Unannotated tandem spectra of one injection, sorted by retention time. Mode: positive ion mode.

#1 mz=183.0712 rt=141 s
99.8605 17
102.0920 89
113.9621 61
131.9716 74
143.9562 69
146.9923 100
159.9665 58
161.0639 92

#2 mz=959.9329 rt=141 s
356.1961 84
497.1975 89
649.1373 78
651.1515 83
680.0012 58
694.6921 46
697.3027 63
766.7725 76
768.6368 57
770.2994 100
809.9324 79
881.7397 54
923.0895 45
957.2294 57

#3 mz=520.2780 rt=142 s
129.0530 10
133.0878 14
153.0511 14
171.0644 12
177.1107 21
185.0798 26
195.1257 16
215.0899 29
239.1479 21
259.1166 50
303.1418 37
347.1742 27
471.2408 100
472.2474 26

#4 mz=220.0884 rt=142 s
114.9890 7
157.0639 27
158.2076 7
176.0667 100
178.9926 20
185.0179 31
198.0152 23
210.0660 33

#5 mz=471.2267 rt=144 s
89.0604 41
125.0599 28
133.0809 43
153.0527 40
177.1130 26
185.0822 57
195.1282 56
215.0879 37
217.1065 31
259.1201 97
273.1336 31
303.1451 100
322.1670 26
347.1723 53

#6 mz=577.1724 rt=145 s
158.9912 14
207.0512 10
269.9391 10
271.0440 18
289.0664 13
293.1608 12
298.0168 11
303.0779 11
410.0928 10
435.1484 15
447.9979 10
453.1263 12
541.2190 100
542.2239 39

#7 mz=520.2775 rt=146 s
109.0253 16
153.0526 17
171.0649 18
195.1204 15
197.0786 16
215.0889 48
241.1046 19
259.1176 47
303.1442 64
304.1461 21
347.1708 59
348.1725 27
471.2449 100
472.2510 32

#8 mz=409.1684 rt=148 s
235.0883 31
271.1072 47
279.0913 33
299.0900 43
307.1985 50
329.1592 35
354.1062 39
362.1621 34
365.2490 43
388.8786 31
392.0600 44
397.9177 43
407.1924 100
407.2338 45

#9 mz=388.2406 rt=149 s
89.0599 4
133.0836 18
177.1119 6
371.2275 100
372.2302 17
373.2327 3

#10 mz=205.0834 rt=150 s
140.9654 41
159.9652 49
161.0658 100
181.9765 73
183.0814 66
183.1680 19
188.0284 20

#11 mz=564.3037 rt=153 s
151.0957 20
153.0539 15
195.1235 16
197.0795 12
215.0898 29
239.1467 19
241.1150 11
259.1138 40
303.1458 31
347.1698 66
391.1967 36
479.2523 12
515.2684 100
516.2718 28

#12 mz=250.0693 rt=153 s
85.0278 31
87.0427 40
98.9741 37
107.0477 35
119.0188 81
124.9911 35
172.0560 66
181.1350 33
182.0325 41
184.0551 100
201.0120 35
219.0142 33
237.0254 62
241.0730 41

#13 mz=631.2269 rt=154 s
287.0828 6
391.1353 6
410.1393 8
453.1738 9
475.9822 6
480.1735 7
480.4910 6
570.2802 6
571.2831 10
585.2439 100
586.2409 18
587.2457 7
628.3190 7
629.2794 23

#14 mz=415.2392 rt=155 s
89.0594 24
133.0848 100
134.0855 8
177.1122 65
178.1150 7
202.1072 8
216.1234 5
221.1389 16
239.1487 5
265.1610 15
283.1774 10
309.1873 8
327.2023 15
371.2248 11

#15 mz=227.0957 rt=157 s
95.0495 88
124.1212 72
133.0963 72
145.0168 96
145.8295 33
153.0868 49
167.0699 82
189.0359 100
205.0870 83
207.0596 54
209.1576 64
215.0560 55

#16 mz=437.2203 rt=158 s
120.0787 82
166.0193 86
168.9856 97
174.0524 79
178.0656 84
181.0625 76
236.0605 100
240.0777 97
243.1062 69
249.0999 73
334.8171 97
398.9311 72
409.0979 86
434.7857 68

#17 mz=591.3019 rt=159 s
133.0849 24
153.0540 65
215.0907 29
239.1473 27
241.1059 52
259.1176 93
285.1322 26
303.1428 88
347.1705 71
391.1952 100
392.1983 22
435.2234 31
559.2957 46
560.2985 24

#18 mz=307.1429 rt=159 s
109.0256 100
139.0341 39
173.0659 56
186.0702 60
191.0781 36
201.1353 41
211.0907 40
217.0824 60
261.1285 36
267.0785 36
269.0735 41
274.1145 57
291.1430 51
297.9027 62

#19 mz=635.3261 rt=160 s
133.0850 15
153.0537 26
197.0807 15
215.0903 16
241.1065 13
259.1174 26
303.1430 58
304.1478 15
347.1698 92
348.1737 19
391.1964 100
392.2000 20
435.2226 21
603.3237 41

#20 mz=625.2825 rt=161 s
137.0612 12
181.0493 13
238.0333 12
260.1129 12
277.0954 13
321.0783 15
351.9518 13
496.9009 12
555.2963 18
556.2937 12
579.1795 11
601.7568 12
622.0369 100
623.0452 30

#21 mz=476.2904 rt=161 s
89.0581 10
131.0681 2
133.0850 21
177.1121 13
216.1189 2
221.1384 3
415.2545 3
459.2798 100
460.2831 21
461.2882 5

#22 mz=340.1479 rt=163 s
135.0453 14
139.0491 10
177.0068 12
187.0795 20
219.0818 14
247.0922 11
249.1217 15
251.0790 10
261.0903 12
320.1033 67
329.1064 35
332.1241 10
337.6663 10
338.1534 100

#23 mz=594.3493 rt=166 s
133.0825 7
145.0837 9
163.0989 5
173.0604 7
181.0534 8
195.1238 7
239.1522 7
337.1541 11
456.1467 5
457.1421 5
525.2857 19
577.3439 100
577.4258 6
578.3542 18

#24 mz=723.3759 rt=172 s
241.1079 50
259.1162 26
285.1318 40
303.1421 31
329.1567 31
347.1675 43
391.1982 74
435.2221 100
436.2228 38
479.2483 99
480.2502 34
523.2734 80
524.2795 26
691.3746 30

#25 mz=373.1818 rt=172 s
89.0589 39
109.0264 24
129.0527 19
133.0838 26
153.0523 39
173.0792 89
217.1017 100
261.1318 87
262.1330 25
305.1539 69
306.1614 18
347.1657 26
349.1830 26
357.1840 18

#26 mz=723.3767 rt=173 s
133.0852 17
153.0542 21
241.1065 25
259.1166 18
285.1340 21
303.1416 46
329.1599 19
347.1710 88
348.1697 18
391.1952 100
435.2234 57
479.2476 15
523.2795 13
691.3735 27

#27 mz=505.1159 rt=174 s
134.9998 50
157.0609 54
167.0699 100
209.1488 63
228.0634 57
299.0804 48
305.1534 45
307.0374 50
310.1158 55
311.1257 47
406.7062 50
414.1819 56
493.2628 49
495.1488 61

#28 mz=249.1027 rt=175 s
101.0601 70
135.1007 56
144.0559 33
157.0589 44
159.0818 45
161.0935 100
167.0368 30
170.0694 66
175.0868 42
187.0693 72
199.0692 41
219.0960 50
221.1161 38
239.0590 47

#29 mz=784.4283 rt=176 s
153.0522 45
197.0779 30
259.1157 26
285.1347 53
303.1408 24
347.1738 42
391.1973 45
435.2202 41
479.2505 49
523.2764 77
524.2744 24
567.2991 100
568.3043 30
735.3967 75

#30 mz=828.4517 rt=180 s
109.0264 23
153.0529 25
197.0784 23
241.1080 23
303.1383 28
347.1682 77
391.1934 100
435.2206 81
436.2237 31
479.2532 48
523.2753 24
567.2993 52
779.4339 61
780.4236 30

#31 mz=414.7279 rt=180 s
109.0250 19
125.0573 19
133.0844 88
153.0562 37
195.1243 55
217.1029 76
239.1459 25
259.1195 21
261.1288 100
283.1720 42
285.1368 20
303.1446 43
305.1565 39
349.1838 36

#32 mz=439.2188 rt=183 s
89.0580 26
133.0844 23
153.0501 12
173.0774 27
177.1087 19
217.1015 39
239.1517 14
256.1750 12
261.1319 100
305.1567 72
306.1644 18
339.1675 20
349.1828 52
393.2035 39

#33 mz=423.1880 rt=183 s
133.0832 28
167.0697 100
173.0767 52
182.0721 31
217.1023 37
261.1298 56
277.0975 48
285.1306 25
305.1552 35
321.1307 27
349.1820 58
355.1508 27
391.1948 29
405.1949 40

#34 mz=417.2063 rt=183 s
89.0575 28
133.0820 29
173.0750 35
177.1124 27
197.0768 24
217.1025 54
261.1319 100
285.1325 30
295.1443 27
303.1457 37
305.1528 27
347.1675 25
349.1840 33
393.2120 34

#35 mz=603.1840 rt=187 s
109.0585 62
167.0692 62
193.0856 74
211.1158 62
234.0805 69
263.0771 85
303.1484 100
321.9206 67
394.8207 83
435.2326 73
440.1340 70
469.2335 64
476.9505 78
510.1863 63

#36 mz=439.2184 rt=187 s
89.0599 39
153.0495 36
161.0585 54
167.0669 83
173.0788 39
217.1058 68
261.1313 42
349.1781 35
355.1484 44
387.1775 100
405.1979 78
417.2630 38
420.7066 40
423.8455 41

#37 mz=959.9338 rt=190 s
109.0260 62
172.0635 44
177.1204 68
197.0806 87
285.1312 38
307.0507 36
312.1735 36
358.1054 54
399.0612 54
520.9431 44
523.2758 100
525.2963 44
864.3840 37
936.9031 42

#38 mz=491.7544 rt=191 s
109.0294 37
133.0865 35
217.1065 64
218.1030 25
241.1113 56
261.1272 53
305.1568 100
329.1601 29
347.1701 25
349.1838 28
393.2067 36
417.2113 26
437.2327 48
479.2525 26

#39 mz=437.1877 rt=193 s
189.0441 16
207.0509 12
211.0796 10
233.0734 24
251.0784 26
277.0924 18
278.1017 20
403.2059 36
403.7074 26
404.2081 19
406.2150 16
414.1953 100
414.7048 20
435.2581 11

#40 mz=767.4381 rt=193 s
133.0914 60
177.1112 58
221.1329 100
296.0379 63
317.1594 70
422.7987 52
447.1915 51
524.2409 55
571.7891 48
672.8849 69
680.9686 62
698.9620 49
739.5407 65
743.1899 60

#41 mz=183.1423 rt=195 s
100.0742 22
156.1373 100
157.1411 8
177.9782 2

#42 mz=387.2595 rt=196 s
194.1380 4
205.1294 100
206.1338 21
215.0234 6
218.0196 5
223.1387 14
234.9003 6
255.8854 5
310.9116 5
325.0367 4
349.9608 5
368.8830 5
385.1562 8
385.1882 6

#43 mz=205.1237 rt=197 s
85.0284 24
161.1334 34
167.0842 15
170.9555 10
178.1179 100
181.0372 34
182.0403 22
185.0977 27
185.9991 29
186.9413 14
187.0025 7
187.1350 21
188.9691 21
196.1283 47

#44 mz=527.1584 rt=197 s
181.0485 100
181.0909 2
182.0518 9
185.0789 24
199.0580 8
325.0916 6
343.0988 12

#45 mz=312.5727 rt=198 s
144.0305 18
156.0493 17
159.0847 17
160.9892 21
181.0500 100
201.1618 20
215.0047 14
254.0978 17
263.1030 19
283.0252 34
286.0419 15
292.0672 16
295.0510 30
301.1360 15

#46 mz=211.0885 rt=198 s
105.0320 29
105.1314 3
106.0338 16
149.0583 100
149.1000 7
150.0628 12
159.0710 9
175.1093 6
182.9975 8
196.9081 6

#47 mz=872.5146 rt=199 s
89.0593 15
113.0531 16
131.0766 16
133.0860 100
177.1114 81
239.1502 21
459.2827 14
530.0669 15
659.4659 20
710.1154 15
799.0596 17
855.5056 33
855.5550 20
856.5194 17

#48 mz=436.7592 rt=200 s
89.0594 64
102.0661 9
133.0860 86
134.0874 23
144.0738 8
177.1125 100
188.1030 9
199.1267 10
221.1346 15
243.1501 12
283.1690 10
305.8273 8
405.3822 8
435.2254 11

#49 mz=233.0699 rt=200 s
99.0810 100
108.0808 65
160.0869 53
192.9778 56
193.0884 82

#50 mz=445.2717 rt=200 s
89.0585 51
133.0835 100
177.1105 31
196.0872 14
199.0762 14
222.1502 16
232.1272 13
236.1468 15
249.1247 17
262.1193 16
283.1781 17
437.7732 16
439.2512 42
439.7578 22

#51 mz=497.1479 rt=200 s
90.0586 12
95.0042 13
147.0880 11
151.0381 100
152.0384 12
169.0505 31
185.0792 32
275.0870 17
313.0896 54
314.0898 14
316.1047 13
345.0961 12
375.3750 11
469.2461 26

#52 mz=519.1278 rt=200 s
118.0970 33
196.0717 39
245.0165 32
302.2119 31
315.0951 47
318.9402 31
324.8633 41
375.1949 31
429.1685 33
480.9824 31
489.5807 32
498.4915 85
500.1645 31
507.4967 100

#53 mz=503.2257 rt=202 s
181.0487 16
207.0508 13
217.1144 13
233.0629 44
251.0806 26
262.1222 26
277.0910 25
451.1664 15
469.2491 51
469.7459 14
472.2496 14
480.2411 100
480.7401 38
481.2485 29

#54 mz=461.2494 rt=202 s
89.0592 100
107.0678 14
133.0851 99
164.1057 11
177.1112 54
188.1024 36
210.1154 21
221.1422 21
232.1278 12
283.1735 17
327.1974 9
369.0047 9
371.2301 9
459.2749 10

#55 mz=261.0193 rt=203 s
105.0656 7
149.1296 10
151.0374 10
166.0741 7
167.1068 7
179.9518 10
206.9975 7
217.0480 24
224.9342 10
225.0059 31
231.0512 9
243.0191 100
243.1315 7
244.0164 14

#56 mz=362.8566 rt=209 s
97.0653 46
174.0742 100
189.0446 59
219.1038 49
222.1403 53
227.1015 99
233.0704 82
240.1221 60
263.1064 52
265.1640 52
277.0899 48
295.1100 57
321.1226 51
357.1905 71

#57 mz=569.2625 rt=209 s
189.0396 10
207.0498 23
251.0809 24
284.1333 15
436.2095 17
524.7755 9
535.2849 53
535.7761 15
536.2772 11
538.2991 48
546.2762 100
546.7780 53
547.2830 21
567.3563 10

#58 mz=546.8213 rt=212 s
89.0577 55
133.0853 100
134.0882 9
177.1117 73
188.1034 11
199.1216 8
221.1354 20
232.1281 7
239.1472 12
265.1598 14
283.1729 24
327.1970 13
371.2224 8
419.2258 10

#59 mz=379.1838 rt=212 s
89.0565 33
131.0546 29
133.0845 59
177.1081 100
177.1736 25
189.0427 29
196.0844 24
199.0887 36
233.0667 35
240.1141 60
262.1349 24
283.1816 26
310.9196 33
327.2013 35

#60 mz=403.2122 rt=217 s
89.0592 42
102.0684 15
131.0701 11
133.0844 81
135.0911 11
167.1615 10
176.1061 11
177.1096 100
239.1492 14
266.1790 10
277.0932 14
283.1710 21
327.1911 13
401.1910 10

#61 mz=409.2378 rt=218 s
87.0401 13
89.0582 70
117.0910 13
133.0834 100
175.0867 10
177.1141 99
188.0998 13
190.1194 19
221.1330 24
239.1527 11
261.7749 10
283.1744 32
327.2068 10
407.2042 12

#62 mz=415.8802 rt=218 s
89.0584 78
133.0853 100
144.0748 20
167.0683 17
173.1028 11
177.1100 32
188.1041 15
221.1335 13
232.1302 12
233.0613 14
239.1514 12
240.0987 13
283.1758 25
401.1573 15

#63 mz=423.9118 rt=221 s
119.0853 28
124.0849 41
133.0821 100
177.1145 57
221.1416 34
223.1462 29
241.1436 24
302.9308 30
327.1915 40
344.3697 32
373.1059 27
387.1747 35
408.4253 33
422.2314 43

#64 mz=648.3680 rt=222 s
117.0911 19
133.0843 100
133.1280 14
134.0905 13
177.1103 35
221.1438 19
243.1483 19
309.1837 13
438.7746 12
488.8967 13
547.7318 16
645.8818 14
646.2115 19
648.3624 18

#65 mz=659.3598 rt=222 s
89.0595 51
131.0694 99
133.0844 100
177.1102 80
197.1304 40
232.1394 52
272.1133 36
283.1761 47
384.2403 40
396.8736 44
483.6729 47
521.3511 35
599.2618 36
649.3900 36

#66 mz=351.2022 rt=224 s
85.0278 47
95.0827 38
213.1100 32
232.9288 40
233.0718 36
244.2594 50
251.9410 45
279.9517 37
330.9225 36
331.9739 55
333.2068 33
334.2113 37
334.9349 37
349.1993 100

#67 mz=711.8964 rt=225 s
133.0842 100
177.1123 48
199.1223 17
219.1219 12
221.1353 20
349.1786 12
371.2184 18
435.2030 12
571.3275 16
609.4347 13
633.3686 12
700.9454 14
703.9151 18
709.2466 16

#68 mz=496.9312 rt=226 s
89.0584 100
90.0615 21
133.0858 63
155.0984 16
175.1004 12
177.1123 62
188.1025 31
199.1267 27
221.1384 23
232.1296 16
277.0929 13
283.1725 14
327.2008 15
496.9344 19

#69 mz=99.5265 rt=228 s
80.9907 18
88.0225 100
97.0301 23

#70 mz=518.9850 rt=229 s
89.0587 65
133.0859 83
167.0907 13
177.1110 100
190.1213 15
221.1342 37
240.1084 25
248.8062 14
265.1653 19
283.1786 14
284.1752 31
312.9566 17
498.4895 35
507.4928 32

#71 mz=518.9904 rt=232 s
89.0644 26
112.9946 24
133.0846 20
241.0441 23
245.9417 27
340.9385 21
346.8486 21
387.9446 19
460.4919 25
497.8778 18
498.5001 41
507.4979 100
514.6136 25
516.4606 21

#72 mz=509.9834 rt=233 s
89.0584 91
247.9339 49
251.1651 57
297.1406 43
371.8732 35
409.1325 38
451.4915 40
484.1235 38
498.4896 60
504.4010 52
507.2781 55
507.3206 37
507.4932 100
508.2743 78

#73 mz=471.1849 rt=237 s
133.0847 14
146.1023 14
147.0420 10
166.0835 8
177.1095 15
209.1217 10
218.0567 8
235.0742 9
265.0856 9
291.0821 11
291.1539 9
309.1493 100
310.1477 64
468.2644 8

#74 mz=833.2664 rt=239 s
155.0669 69
175.0317 100
207.0999 66
211.0935 61
268.0398 59
380.6925 59
408.1278 59
437.2704 61
478.2354 64
496.7362 69
544.2059 64
570.8457 67
634.1903 66
784.2851 61

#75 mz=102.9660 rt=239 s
79.0919 4
84.9600 100
88.0240 29
102.9699 24

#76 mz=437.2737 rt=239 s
107.0514 56
125.0945 52
138.1241 51
266.1520 41
308.3157 41
336.0419 44
354.1922 39
357.1616 40
370.8931 56
420.8358 41
426.0261 43
427.1259 43
435.2289 100
435.2679 94

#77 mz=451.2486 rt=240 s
89.0559 23
133.0839 29
166.0583 20
177.0891 17
193.1212 18
208.1554 20
258.1720 17
267.1555 17
311.2263 19
334.0383 18
345.9327 26
349.2079 35
396.6978 18
449.2519 100

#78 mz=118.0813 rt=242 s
100.0215 20
100.0382 22
118.0850 100

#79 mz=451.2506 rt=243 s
133.0835 17
161.1166 19
184.0816 15
233.1142 20
309.1626 38
335.1885 36
362.8508 18
393.2308 19
406.3489 16
409.0774 15
410.4650 16
433.2505 23
439.0960 17
449.2493 100

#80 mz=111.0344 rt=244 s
87.0026 83
88.0208 30
99.0090 9
100.0299 100

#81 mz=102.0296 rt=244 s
84.9584 18
88.0231 100
89.0236 23
97.0730 4
99.0055 16

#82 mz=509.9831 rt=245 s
89.0585 37
130.0759 20
131.0737 19
133.0850 78
144.0786 26
177.1092 100
232.1289 35
233.0683 22
249.0766 21
454.9670 22
494.2708 23
498.4931 23
507.2913 21
507.4958 68

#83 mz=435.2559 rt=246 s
95.0451 37
115.0470 32
221.1359 57
261.0037 39
327.7989 34
335.1944 56
347.2109 33
351.6766 33
357.1415 53
370.2404 43
373.8936 33
377.1823 43
419.2182 45
433.2513 100

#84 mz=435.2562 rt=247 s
163.1420 38
189.0324 55
219.1151 67
247.8783 44
253.1585 41
257.0770 37
260.9230 66
290.8916 42
296.3687 46
315.1131 55
377.2253 40
402.1803 39
407.2641 43
433.2209 100

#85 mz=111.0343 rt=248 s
88.0227 100
97.0269 19
101.0715 28

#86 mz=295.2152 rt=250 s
97.0616 20
99.0757 22
102.9937 20
121.0963 20
133.0616 19
175.1067 31
180.1624 28
184.1216 21
189.1145 39
219.0780 20
241.1961 26
259.2125 20
275.1076 31
277.2155 100

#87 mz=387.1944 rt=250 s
101.0586 30
180.1017 42
199.9790 28
223.1102 52
227.1341 31
252.1073 41
256.8763 30
269.1006 57
303.1432 30
316.8535 32
326.1018 32
328.9203 31
351.1855 92
369.1977 100

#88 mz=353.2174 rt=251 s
139.1077 29
166.0766 28
204.1456 25
212.9149 23
220.0886 27
248.0810 32
251.2016 30
262.1514 24
286.0697 21
288.1529 21
321.8877 23
322.2347 26
331.0396 22
351.2166 100

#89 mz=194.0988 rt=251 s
95.0842 22
123.1188 19
124.0655 6
132.9679 38
156.9605 22
158.9680 52
174.9718 28
175.0011 18
176.9827 100
181.0769 35
183.0180 25
185.1001 31

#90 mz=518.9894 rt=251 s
119.0274 32
144.0771 38
172.0512 30
339.9445 32
423.0732 39
492.8341 30
498.4973 100
499.3027 33
500.8639 29
503.0099 32
507.5030 87
508.0229 35
516.3102 32
517.2619 35

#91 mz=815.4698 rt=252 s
226.0695 78
236.2947 67
306.1350 68
343.4152 100
346.2048 88
422.2667 71
433.2124 61
467.2786 85
521.2209 94
541.3228 60
583.1046 68
622.9279 67
658.8715 67
811.4230 84

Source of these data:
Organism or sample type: Homo sapiens
Instrument: maXis
Preparation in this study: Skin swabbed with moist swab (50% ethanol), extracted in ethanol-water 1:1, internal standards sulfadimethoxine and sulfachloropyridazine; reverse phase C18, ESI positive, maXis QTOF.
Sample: extract: ethanol-water 1:1; material: facial skin swab; method: C18 reverse phase, ESI positive, maXis; clinical group: healthy
Title: Shiseido skin samples
Tags: skin, beauty products
MassIVE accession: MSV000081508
